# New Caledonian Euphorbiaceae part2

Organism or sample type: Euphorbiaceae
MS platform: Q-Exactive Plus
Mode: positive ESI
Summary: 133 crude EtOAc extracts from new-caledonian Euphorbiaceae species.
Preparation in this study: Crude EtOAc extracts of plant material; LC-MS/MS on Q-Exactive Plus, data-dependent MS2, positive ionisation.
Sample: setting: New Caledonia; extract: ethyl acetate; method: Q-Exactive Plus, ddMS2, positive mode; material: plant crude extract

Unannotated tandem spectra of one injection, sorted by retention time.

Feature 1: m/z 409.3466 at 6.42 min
dominant, 30-100%	81.070; 85.065; 95.086; 107.086; 109.101; 121.101; 133.101; 135.117; 187.148; 201.163

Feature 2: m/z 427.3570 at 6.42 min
dominant, 30-100%	69.070; 81.070; 83.086; 95.086; 107.086; 109.101; 121.101; 123.117; 135.117; 243.211

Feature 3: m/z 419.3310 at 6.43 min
dominant, 30-100%	95.086; 107.086; 109.101; 119.086; 133.101; 159.117; 173.132; 187.148; 199.148; 419.330

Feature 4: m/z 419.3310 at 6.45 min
dominant, 30-100%	95.086; 107.086; 109.102; 119.086; 121.101; 133.101; 145.101; 159.117; 199.148; 419.331

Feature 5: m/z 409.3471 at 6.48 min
dominant, 30-100%	81.070; 95.086; 107.086; 109.102; 119.086; 121.101; 123.117; 135.117; 147.117; 201.164

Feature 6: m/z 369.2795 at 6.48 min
dominant, 30-100%	81.070; 95.086; 107.086; 109.102; 119.086; 121.101; 133.101; 147.117; 189.164; 327.078

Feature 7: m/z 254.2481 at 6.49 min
dominant, 30-100%	57.071; 69.071; 71.086; 81.070; 83.086; 95.086; 97.102; 121.101; 135.117
intermediate, 10-30%	55.055

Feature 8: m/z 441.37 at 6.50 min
dominant, 30-100%	81.070; 95.086; 107.086; 109.101; 121.101; 123.117; 133.101; 135.117; 147.117; 149.133

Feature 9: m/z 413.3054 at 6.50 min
dominant, 30-100%	81.070; 93.070; 95.086; 99.044; 107.086; 109.102; 121.101; 133.101; 135.117; 301.216

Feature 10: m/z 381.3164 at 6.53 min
dominant, 30-100%	81.071; 95.086; 107.086; 109.102; 121.102; 133.102; 135.117; 149.133; 161.133; 175.148

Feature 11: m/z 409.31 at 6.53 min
dominant, 30-100%	85.066; 95.086; 107.086; 109.102; 121.102; 135.117; 147.117; 149.133; 161.133; 187.149

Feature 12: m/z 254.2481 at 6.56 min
dominant, 30-100%	55.055; 57.071; 69.071; 71.086; 81.070; 83.086; 95.086; 97.102; 135.117
intermediate, 10-30%	121.101

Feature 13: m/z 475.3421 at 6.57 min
dominant, 30-100%	95.086; 107.086; 109.102; 121.101; 125.096; 133.101; 135.117; 147.117; 175.148; 187.148

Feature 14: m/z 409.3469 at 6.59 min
dominant, 30-100%	81.070; 95.086; 107.086; 109.101; 121.101; 123.117; 135.117; 147.117; 161.132; 187.148

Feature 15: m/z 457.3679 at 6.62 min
dominant, 30-100%	95.086; 107.086; 109.102; 121.101; 123.117; 179.107; 187.148; 189.164; 217.195; 227.179

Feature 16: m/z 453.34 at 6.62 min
dominant, 30-100%	95.086; 107.086; 109.102; 119.086; 121.101; 123.117; 133.101; 135.117; 147.117; 435.325

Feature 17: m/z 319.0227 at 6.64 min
dominant, 30-100%	210.990
intermediate, 10-30%	192.979; 234.006
minor, 0-10%	81.070; 95.086; 118.042; 182.995; 211.994; 224.969; 229.001

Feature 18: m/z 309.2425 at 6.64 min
dominant, 30-100%	67.055; 69.071; 81.070; 83.086; 93.070; 95.086; 107.086; 109.102; 121.101; 135.117

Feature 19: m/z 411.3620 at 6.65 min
dominant, 30-100%	81.070; 95.086; 107.086; 109.101; 121.101; 133.101; 135.117; 147.117; 189.164; 203.179

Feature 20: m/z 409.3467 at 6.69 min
dominant, 30-100%	81.070; 95.086; 107.086; 109.101; 121.101; 123.117; 135.117; 147.117; 149.132; 161.132

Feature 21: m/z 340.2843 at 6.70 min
dominant, 30-100%	60.045; 69.070; 81.070; 83.086; 95.086; 97.101; 109.101; 121.101; 280.264; 298.274

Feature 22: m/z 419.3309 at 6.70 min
dominant, 30-100%	95.086; 107.086; 109.101; 119.086; 121.101; 133.101; 147.044; 147.117; 159.117; 419.330

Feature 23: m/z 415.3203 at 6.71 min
dominant, 30-100%	95.086; 107.086; 109.101; 121.101; 133.101; 135.117; 149.132; 173.132; 177.127; 191.143

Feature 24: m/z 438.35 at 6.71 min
dominant, 30-100%	81.070; 95.086; 107.086; 109.101; 119.086; 121.101; 123.117; 133.101; 161.132; 175.148

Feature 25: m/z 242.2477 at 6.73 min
dominant, 30-100%	242.247
intermediate, 10-30%	88.076; 102.092
minor, 0-10%	57.071; 69.070; 71.086; 74.060; 83.086; 116.107; 208.883

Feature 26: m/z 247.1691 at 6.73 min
dominant, 30-100%	119.086; 133.101; 159.117; 177.091; 201.163
intermediate, 10-30%	95.086; 107.086; 131.086; 145.101; 173.132

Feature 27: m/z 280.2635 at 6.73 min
dominant, 30-100%	67.055; 69.070; 81.070; 83.086; 95.086; 97.102; 109.101; 123.117; 133.101; 263.237

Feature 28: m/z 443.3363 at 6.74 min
dominant, 30-100%	81.070; 95.086; 121.101; 443.335
intermediate, 10-30%	64.044; 69.071; 107.086; 109.101; 123.117; 135.117

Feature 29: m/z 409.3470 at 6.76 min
dominant, 30-100%	81.070; 95.086; 107.086; 109.102; 121.101; 123.117; 135.117; 147.117; 161.133; 187.148

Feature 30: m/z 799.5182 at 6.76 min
dominant, 30-100%	383.241; 439.267
intermediate, 10-30%	384.245; 799.519
minor, 0-10%	81.071; 95.086; 109.102; 205.195; 287.222; 440.270

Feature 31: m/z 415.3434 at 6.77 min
dominant, 30-100%	55.055; 67.055; 69.071; 81.071; 83.086; 95.086; 97.102; 107.086; 125.097; 135.117

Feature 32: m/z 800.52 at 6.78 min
dominant, 30-100%	383.241; 384.245; 439.267; 800.523
intermediate, 10-30%	440.271
minor, 0-10%	81.071; 95.086; 109.102; 149.133; 287.224

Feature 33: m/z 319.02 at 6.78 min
dominant, 30-100%	210.990
intermediate, 10-30%	89.060; 234.006
minor, 0-10%	57.071; 118.042; 182.995; 192.979; 211.994; 224.970; 229.001

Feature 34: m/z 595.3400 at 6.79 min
dominant, 30-100%	495.241; 511.272; 529.283; 531.299
intermediate, 10-30%	480.217; 496.247; 512.275; 530.287
minor, 0-10%	513.288; 532.302

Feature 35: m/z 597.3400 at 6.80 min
dominant, 30-100%	497.240; 512.275; 513.269; 530.286; 531.280; 532.294; 533.295
intermediate, 10-30%	482.212; 496.242; 498.245

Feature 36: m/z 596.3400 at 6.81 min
dominant, 30-100%	495.241; 496.246; 511.272; 512.275; 513.268; 529.283; 530.286; 531.291
intermediate, 10-30%	480.217; 532.302

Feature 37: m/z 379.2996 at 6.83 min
dominant, 30-100%	121.101; 133.101; 157.101; 159.117; 161.132; 227.179; 379.300
intermediate, 10-30%	107.086; 135.117; 147.117

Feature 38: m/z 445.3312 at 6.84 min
dominant, 30-100%	85.065; 95.086; 107.086; 109.101; 121.101; 123.117; 133.101; 135.117; 147.117; 173.132

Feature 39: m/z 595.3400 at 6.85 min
dominant, 30-100%	495.240; 511.272; 529.282; 531.298
intermediate, 10-30%	480.216; 496.248; 512.272; 530.287; 532.304
minor, 0-10%	513.280

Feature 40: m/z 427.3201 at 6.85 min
dominant, 30-100%	81.070; 85.065; 95.086; 107.086; 109.101; 121.101; 133.101; 135.117; 147.117; 149.133

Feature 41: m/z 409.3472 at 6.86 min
dominant, 30-100%	81.070; 95.086; 107.086; 109.101; 121.101; 123.117; 133.101; 135.117; 147.117; 187.148

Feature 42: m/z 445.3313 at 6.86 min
dominant, 30-100%	85.065; 95.086; 107.086; 109.101; 121.101; 133.101; 135.117; 147.117; 149.133; 173.133

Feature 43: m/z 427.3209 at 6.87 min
dominant, 30-100%	57.071; 81.070; 83.086; 85.065; 95.086; 107.086; 109.101; 121.101; 135.117; 147.117

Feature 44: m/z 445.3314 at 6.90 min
dominant, 30-100%	95.086; 107.086; 109.101; 121.101; 147.044; 147.117
intermediate, 10-30%	81.070; 123.117; 133.101; 175.148

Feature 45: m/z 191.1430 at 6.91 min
dominant, 30-100%	107.086; 121.101; 133.101; 147.117; 149.132; 173.133; 191.143
intermediate, 10-30%	95.086; 131.086; 135.117

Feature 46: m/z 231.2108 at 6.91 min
dominant, 30-100%	95.086; 107.086; 109.101; 121.101; 123.117; 135.117; 147.117; 161.132; 175.148; 231.211

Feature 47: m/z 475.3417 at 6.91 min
dominant, 30-100%	95.086; 107.085; 109.101; 121.101; 123.117; 147.117; 149.133; 187.148; 189.164; 411.325

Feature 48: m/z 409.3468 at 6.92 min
dominant, 30-100%	81.071; 95.086; 107.086; 109.102; 119.086; 121.101; 123.117; 133.101; 135.117; 147.117

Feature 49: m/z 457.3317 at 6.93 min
dominant, 30-100%	95.086; 107.086; 109.102; 121.101; 123.117; 133.101; 135.117; 187.148; 189.164; 203.180

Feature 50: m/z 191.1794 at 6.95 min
dominant, 30-100%	95.086; 107.086; 109.102; 121.101; 135.117; 191.180
intermediate, 10-30%	69.071; 83.086; 93.070; 149.133

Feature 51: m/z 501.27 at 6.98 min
dominant, 30-100%	170.995; 174.991; 181.053; 185.011; 189.006; 195.069; 199.027; 203.022; 213.043; 353.200

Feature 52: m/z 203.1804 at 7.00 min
dominant, 30-100%	95.086; 119.086; 133.102; 147.117; 161.133; 203.180
intermediate, 10-30%	105.071; 107.086; 109.102; 121.102

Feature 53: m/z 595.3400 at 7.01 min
dominant, 30-100%	262.087; 294.077; 449.237; 451.252; 465.270; 467.284
intermediate, 10-30%	261.079; 280.098; 281.107; 450.242

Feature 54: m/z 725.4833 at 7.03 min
dominant, 30-100%	383.241; 439.268; 725.482
intermediate, 10-30%	309.205; 365.231; 384.245
minor, 0-10%	109.102; 287.223; 343.249; 440.270

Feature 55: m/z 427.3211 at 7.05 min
dominant, 30-100%	81.070; 95.086; 107.086; 109.102; 121.102; 133.101; 135.117; 161.133; 163.148; 175.148

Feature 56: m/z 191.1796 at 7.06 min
dominant, 30-100%	95.086; 107.086; 109.102; 121.101; 135.117; 191.180
intermediate, 10-30%	69.071; 83.086; 93.070; 149.133

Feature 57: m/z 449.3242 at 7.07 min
dominant, 30-100%	449.324
minor, 0-10%	57.070; 81.070; 91.055; 95.086; 105.916; 107.086; 109.101; 121.101; 262.085

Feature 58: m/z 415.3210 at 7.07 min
dominant, 30-100%	81.070; 85.065; 95.086; 107.086; 109.101; 121.101; 135.117; 137.132; 163.148; 177.164

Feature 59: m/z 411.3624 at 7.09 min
dominant, 30-100%	81.070; 95.086; 107.086; 109.101; 121.101; 135.117; 149.132; 161.132; 163.148; 189.164

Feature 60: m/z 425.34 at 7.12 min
dominant, 30-100%	81.070; 95.086; 107.086; 109.102; 121.101; 123.117; 133.101; 135.117; 147.117; 149.133

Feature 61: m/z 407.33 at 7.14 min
dominant, 30-100%	95.086; 107.086; 109.102; 121.101; 135.117; 147.117; 161.133; 173.133; 187.148; 201.164

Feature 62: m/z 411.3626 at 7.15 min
dominant, 30-100%	81.071; 95.086; 107.086; 109.102; 121.102; 135.117; 149.133; 163.149; 229.195; 327.079

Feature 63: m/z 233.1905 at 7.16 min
dominant, 30-100%	159.117; 175.148; 215.180; 233.190
intermediate, 10-30%	95.086; 107.086; 119.086; 121.102; 145.101; 173.133

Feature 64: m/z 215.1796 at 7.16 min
dominant, 30-100%	215.180
intermediate, 10-30%	95.086; 107.086; 119.086; 121.101; 145.101; 159.117; 173.133
minor, 0-10%	109.102; 133.101

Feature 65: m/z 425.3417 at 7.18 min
dominant, 30-100%	95.086; 107.086; 109.101; 121.102; 133.101; 135.117; 147.117; 149.133; 161.133; 175.148

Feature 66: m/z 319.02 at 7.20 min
dominant, 30-100%	210.990
intermediate, 10-30%	192.979; 234.006
minor, 0-10%	95.086; 118.042; 155.001; 182.995; 211.993; 224.970; 229.001

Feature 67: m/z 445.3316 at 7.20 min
dominant, 30-100%	81.070; 95.086; 107.086; 109.101; 121.101; 133.101; 135.117; 147.117; 149.133; 203.180

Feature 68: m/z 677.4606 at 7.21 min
dominant, 30-100%	677.460
minor, 0-10%	83.086; 93.070; 95.086; 121.101; 177.055; 317.209; 603.420; 604.424; 661.460

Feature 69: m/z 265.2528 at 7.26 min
dominant, 30-100%	55.055; 57.071; 69.071; 81.070; 83.086; 95.086; 97.102; 109.102; 121.102; 135.117

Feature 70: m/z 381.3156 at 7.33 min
dominant, 30-100%	81.070; 95.086; 107.086; 109.102; 121.101; 149.132; 161.132; 163.148; 175.148; 189.164

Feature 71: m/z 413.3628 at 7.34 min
dominant, 30-100%	55.055; 57.071; 69.070; 71.086; 81.070; 83.086; 85.102; 95.086; 97.102
intermediate, 10-30%	121.101

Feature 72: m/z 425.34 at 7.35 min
dominant, 30-100%	81.070; 95.086; 107.086; 109.101; 121.101; 123.117; 133.101; 135.117; 147.117; 149.132

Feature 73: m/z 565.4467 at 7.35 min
dominant, 30-100%	67.055; 69.071; 81.070; 83.086; 95.086; 109.101; 121.101; 135.117
intermediate, 10-30%	93.070; 107.086

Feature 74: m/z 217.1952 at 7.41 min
dominant, 30-100%	95.086; 107.086; 109.101; 121.101; 135.117; 147.117; 161.132; 217.195
intermediate, 10-30%	81.070; 133.101

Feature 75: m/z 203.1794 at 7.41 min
dominant, 30-100%	95.086; 109.101; 133.101; 147.117; 203.179
intermediate, 10-30%	105.070; 107.086; 119.086; 121.101; 161.133

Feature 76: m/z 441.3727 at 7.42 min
dominant, 30-100%	81.070; 95.086; 107.086; 109.102; 121.101; 137.133
intermediate, 10-30%	123.117; 135.117; 149.133; 177.164

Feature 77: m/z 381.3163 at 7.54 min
dominant, 30-100%	81.071; 95.086; 107.086; 109.102; 121.102; 133.101; 135.117; 147.117; 161.133; 381.315

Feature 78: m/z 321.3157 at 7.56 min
dominant, 30-100%	55.055; 57.071; 67.055; 69.071; 81.070; 83.086; 95.086; 97.102; 109.102; 121.101

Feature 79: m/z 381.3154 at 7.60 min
dominant, 30-100%	81.070; 95.086; 107.086; 109.101; 119.086; 121.101; 133.101; 135.117; 147.117; 161.132

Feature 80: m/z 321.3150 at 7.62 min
dominant, 30-100%	55.055; 57.071; 67.055; 69.070; 81.070; 83.086; 95.086; 97.102; 109.101; 121.101

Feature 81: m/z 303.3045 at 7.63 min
dominant, 30-100%	67.055; 69.071; 81.070; 93.070; 95.086; 107.086; 109.101; 121.101; 135.117; 149.132

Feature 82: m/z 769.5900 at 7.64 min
dominant, 30-100%	158.995; 173.011; 177.006; 181.053; 187.027; 189.006; 195.068; 209.084; 223.099; 279.162

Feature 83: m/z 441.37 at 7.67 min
dominant, 30-100%	81.070; 95.086; 107.086; 109.102; 121.101; 133.101; 135.117; 147.117; 149.133; 191.179

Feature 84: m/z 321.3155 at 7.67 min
dominant, 30-100%	55.055; 57.071; 67.055; 69.071; 81.070; 83.086; 95.086; 97.102; 109.102; 121.101

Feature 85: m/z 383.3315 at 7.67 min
dominant, 30-100%	81.070; 95.086; 107.086; 109.102; 121.101; 123.117; 135.117; 147.117; 149.133; 161.133

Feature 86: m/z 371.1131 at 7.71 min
dominant, 30-100%	107.050; 167.070; 217.050
intermediate, 10-30%	79.055; 124.052; 161.060; 299.091
minor, 0-10%	125.060; 218.053; 293.081

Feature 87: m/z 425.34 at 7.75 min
dominant, 30-100%	81.070; 95.086; 107.086; 109.101; 121.101; 123.117; 135.117; 149.132; 161.132; 175.148

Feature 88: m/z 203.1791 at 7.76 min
dominant, 30-100%	95.086; 107.086; 109.101; 119.086; 133.101; 147.117; 203.179
intermediate, 10-30%	81.070; 105.070; 161.132

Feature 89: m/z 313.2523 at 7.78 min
dominant, 30-100%	81.070; 85.065; 93.070; 95.086; 107.086; 109.101; 121.101; 131.085; 161.132; 295.242

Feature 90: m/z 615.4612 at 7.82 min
dominant, 30-100%	615.461
minor, 0-10%	65.892; 65.895; 89.060; 95.086; 107.086; 109.102; 317.211; 335.222; 487.360

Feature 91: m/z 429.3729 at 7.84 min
dominant, 30-100%	81.070; 95.086; 97.065; 109.065; 109.102; 121.101; 133.101; 135.117; 191.180; 311.295

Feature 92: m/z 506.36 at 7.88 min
dominant, 30-100%	145.028; 177.055
intermediate, 10-30%	178.058
minor, 0-10%	57.071; 81.070; 95.086; 109.101; 117.034; 146.032; 149.059

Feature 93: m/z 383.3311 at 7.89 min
dominant, 30-100%	81.070; 95.086; 107.086; 109.102; 121.102; 133.101; 135.117; 147.117; 161.133; 163.148

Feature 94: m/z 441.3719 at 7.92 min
dominant, 30-100%	57.071; 69.070; 71.086; 81.070; 83.086; 95.086; 97.101; 109.101; 121.101; 135.117

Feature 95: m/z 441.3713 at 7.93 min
dominant, 30-100%	55.055; 57.071; 69.070; 71.086; 81.070; 83.086; 95.086; 97.101; 109.101; 121.101

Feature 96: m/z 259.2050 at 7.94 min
dominant, 30-100%	95.086; 107.086; 109.101; 121.101; 135.117; 173.132; 175.148; 189.127; 241.195; 259.205

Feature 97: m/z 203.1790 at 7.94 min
dominant, 30-100%	95.086; 107.086; 109.101; 133.101; 147.117; 203.179
intermediate, 10-30%	81.070; 105.070; 119.086; 161.132

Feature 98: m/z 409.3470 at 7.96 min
dominant, 30-100%	81.070; 85.065; 95.086; 107.086; 109.101; 121.101; 135.117; 147.117; 161.132; 189.164

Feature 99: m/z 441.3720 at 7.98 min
dominant, 30-100%	69.071; 81.070; 95.086; 107.086; 109.102; 121.101; 135.117; 149.132; 161.132; 163.148

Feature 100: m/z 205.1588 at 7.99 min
dominant, 30-100%	133.101
intermediate, 10-30%	105.070; 113.964; 121.101; 145.101; 187.148
minor, 0-10%	91.055; 107.086; 119.086; 205.159
